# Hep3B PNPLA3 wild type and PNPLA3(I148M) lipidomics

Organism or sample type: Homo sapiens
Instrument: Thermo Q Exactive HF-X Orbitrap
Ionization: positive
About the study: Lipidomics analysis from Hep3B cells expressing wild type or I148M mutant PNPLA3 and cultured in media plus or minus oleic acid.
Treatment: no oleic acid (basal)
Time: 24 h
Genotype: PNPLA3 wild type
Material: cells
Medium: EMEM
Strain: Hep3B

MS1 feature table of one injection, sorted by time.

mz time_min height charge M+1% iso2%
823.549 10.27 1.5e6 1 61 -
1468.040 10.27 1.3e6 1 76 -
1568.071 10.27 7.1e5 - - -
760.485 10.29 4.0e6 1 43 -
847.601 10.29 2.9e6 1 48 -
385.273 10.29 2.8e6 1 34 -
1456.038 10.29 1.8e6 1 92 75
1522.074 10.29 1.5e6 - - -
570.547 10.30 3.4e6 1 51 -
866.590 10.30 2.6e6 1 67 -
1487.030 10.30 2.0e6 1 70 -
718.642 10.30 8.3e5 - - -
831.578 10.30 6.1e5 - - -
1544.070 10.32 5.6e6 1 106 60
676.491 10.32 2.6e6 1 42 -
1494.055 10.32 2.5e6 - - -
1513.044 10.32 2.3e6 1 114 66
367.321 10.32 1.4e6 - - -
1496.059 10.32 1.0e6 - - -
665.532 10.32 8.8e5 - - -
1567.066 10.32 7.9e5 - - -
1570.085 10.33 2.2e6 1 90 -
1482.052 10.33 1.8e6 1 91 -
577.518 10.33 8.3e5 - - -
1524.102 10.33 8.0e5 - - -
1524.007 10.33 6.6e5 - - -
771.516 10.35 1.8e6 1 61 -
1547.082 10.35 1.7e6 1 49 -
786.502 10.36 5.1e6 1 50 -
861.547 10.36 3.4e6 1 49 -
758.378 10.36 1.4e6 - - -
770.741 10.36 1.3e6 1 41 -
1625.063 10.36 1.2e6 1 93 -
723.603 10.36 6.5e5 - - -
1528.037 10.38 7.6e6 1 104 66
1539.062 10.38 3.1e6 1 114 -
686.593 10.38 7.1e5 - - -
1508.067 10.39 1.0e6 1 98 -
727.670 10.39 9.0e5 - - -
848.544 10.39 8.0e5 - - -
706.583 10.39 6.5e5 - - -
688.634 10.41 1.1e6 - - -
1532.086 10.41 1.0e6 - - -
822.527 10.42 4.8e6 1 51 15
1541.073 10.42 2.0e6 1 56 -
1651.077 10.42 1.3e6 - - -
615.486 10.42 8.2e5 - - -
867.582 10.42 7.6e5 - - -
728.676 10.42 7.3e5 - - -
689.495 10.42 7.3e5 - - -
885.549 10.43 4.5e6 1 59 -
887.563 10.43 2.8e6 - - -
510.488 10.43 2.6e6 1 31 -
691.574 10.43 1.5e6 - - -
604.537 10.43 8.9e5 - - -
647.645 10.43 8.5e5 - - -
659.512 10.43 8.2e5 - - -
1493.077 10.43 7.8e5 - - -
468.389 10.43 7.4e5 - - -
909.545 10.43 6.6e5 - - -
702.651 10.45 6.3e6 - - -
492.477 10.45 3.2e6 1 34 -
651.535 10.45 1.2e6 - - -
532.470 10.45 1.1e6 - - -
573.488 10.45 1.1e6 - - -
907.532 10.45 9.1e5 - - -
311.258 10.45 7.8e5 - - -
520.508 10.45 6.4e5 - - -
438.379 10.45 6.3e5 - - -
702.507 10.46 6.9e6 - - -
729.661 10.46 3.8e6 1 56 -
747.563 10.46 2.2e6 - - -
734.534 10.46 1.5e6 1 55 -
1555.092 10.46 1.3e6 1 102 88
589.519 10.46 1.2e6 - - -
813.499 10.46 1.0e6 - - -
527.435 10.46 8.1e5 - - -
561.488 10.46 7.1e5 - - -
1679.127 10.46 7.1e5 - - -
1533.097 10.46 6.9e5 - - -
627.534 10.48 6.6e6 1 45 10
797.530 10.48 6.4e6 1 53 17
862.625 10.48 4.2e6 1 61 20
707.605 10.48 2.7e6 1 45 -
603.532 10.48 2.0e6 - - -
888.566 10.48 1.6e6 1 41 -
884.607 10.48 1.6e6 - - -
716.568 10.48 1.6e6 1 54 -
928.592 10.48 1.4e6 1 60 -
1567.117 10.48 1.4e6 1 95 -
1050.694 10.48 1.0e6 1 59 -
698.556 10.48 9.5e5 - - -
743.677 10.48 7.7e5 - - -
820.519 10.48 7.5e5 - - -
265.252 10.48 6.7e5 - - -
844.617 10.48 6.6e5 - - -
683.657 10.48 6.5e5 - - -
750.565 10.49 5.9e6 1 52 17
683.609 10.49 1.7e6 1 52 -
690.540 10.49 1.5e6 - - -
816.549 10.49 1.4e6 1 69 -
1531.093 10.49 1.3e6 - - -
859.603 10.49 1.1e6 - - -
756.474 10.49 8.9e5 - - -
1519.091 10.49 7.9e5 - - -
692.578 10.49 7.0e5 - - -
755.558 10.51 3.4e6 - - -
779.540 10.51 2.7e6 - - -
868.603 10.51 8.7e5 - - -
496.420 10.51 8.1e5 - - -
1581.103 10.51 6.2e5 - - -
666.659 10.52 4.9e6 - - -
790.537 10.52 1.8e6 1 54 -
745.656 10.52 1.1e6 - - -
740.558 10.54 8.9e5 - - -
1561.075 10.54 8.7e5 - - -
1569.120 10.54 7.4e5 - - -
688.521 10.54 7.0e5 - - -
789.539 10.55 6.1e5 - - -
742.530 10.57 2.2e6 - - -
890.576 10.58 6.8e6 1 57 22
613.519 10.58 5.5e6 1 48 14
1478.116 10.58 4.1e6 1 77 43
1500.099 10.58 1.0e6 1 118 -
741.560 10.58 7.1e5 - - -
873.550 10.60 2.4e6 1 56 -
916.590 10.60 2.4e6 1 52 -
1455.091 10.60 2.2e6 1 75 43
611.503 10.60 1.2e6 - - -
748.511 10.61 4.5e6 1 50 -
1459.122 10.61 2.6e6 1 96 40
1485.132 10.61 2.4e6 1 58 -
1433.104 10.61 2.3e6 1 82 56
214.419 10.61 2.2e6 - - -
639.533 10.61 1.8e6 - - -
1577.129 10.61 1.4e6 - - -
1483.118 10.61 1.4e6 1 117 -
808.509 10.61 1.0e6 1 68 -
743.533 10.61 8.0e5 - - -
723.049 10.63 1.6e6 - - -
1077.342 10.63 1.4e6 - - -
1074.335 10.63 1.3e6 - - -
698.151 10.64 7.5e6 - - -
709.061 10.64 7.1e6 - - -
1428.123 10.64 4.3e6 1 88 35
685.567 10.64 3.3e6 1 49 -
710.076 10.64 3.3e6 - - -
699.143 10.64 3.2e6 - - -
704.713 10.64 8.6e5 - - -
1444.103 10.64 8.6e5 - - -
703.916 10.65 2.5e6 1 39 -
1065.849 10.65 1.0e6 - - -
711.090 10.65 9.6e5 - - -
742.562 10.67 7.2e6 1 51 -
1445.128 10.67 4.2e6 1 87 70
1531.117 10.67 9.2e5 1 129 -
812.543 10.68 7.1e6 1 52 -
703.688 10.68 1.9e6 - - -
703.730 10.68 1.6e6 - - -
1467.101 10.68 1.5e6 - - -
1490.095 10.68 1.1e6 - - -
518.493 10.70 5.9e6 1 30 -
536.504 10.70 5.0e6 1 39 -
376.395 10.70 3.9e6 - - -
776.582 10.70 3.0e6 1 56 -
661.528 10.70 2.8e6 - - -
569.542 10.70 2.7e6 - - -
365.305 10.70 2.3e6 - - -
668.617 10.70 2.2e6 - - -
1548.120 10.70 2.1e6 1 87 93
756.595 10.70 1.2e6 - - -
672.523 10.70 1.1e6 - - -
1576.129 10.71 1.8e6 - - -
563.503 10.71 1.8e6 1 43 -
201.644 10.71 1.6e6 - - -
665.656 10.73 4.7e6 - - -
702.652 10.73 2.7e6 - - -
850.605 10.73 2.4e6 - - -
818.590 10.73 2.4e6 1 74 -
1562.116 10.73 2.4e6 1 113 -
201.894 10.73 9.8e5 - - -
844.526 10.74 4.5e6 1 57 -
799.918 10.74 4.5e6 - - -
813.300 10.74 4.4e6 - - -
667.614 10.74 3.6e6 - - -
1588.131 10.74 3.3e6 1 60 -
1638.148 10.74 3.2e6 1 115 63
908.617 10.74 2.5e6 1 73 -
201.638 10.74 1.8e6 - - -
854.566 10.76 4.9e6 1 52 -
1409.105 10.76 4.8e6 1 80 31
814.321 10.76 2.3e6 - - -
800.908 10.76 2.3e6 - - -
806.987 10.76 1.4e6 - - -
201.890 10.76 1.0e6 - - -
798.529 10.77 3.0e6 1 48 -
1463.088 10.77 2.8e6 - - -
1462.082 10.77 1.9e6 - - -
1536.096 10.77 1.4e6 1 85 -
1538.115 10.79 7.7e6 - - -
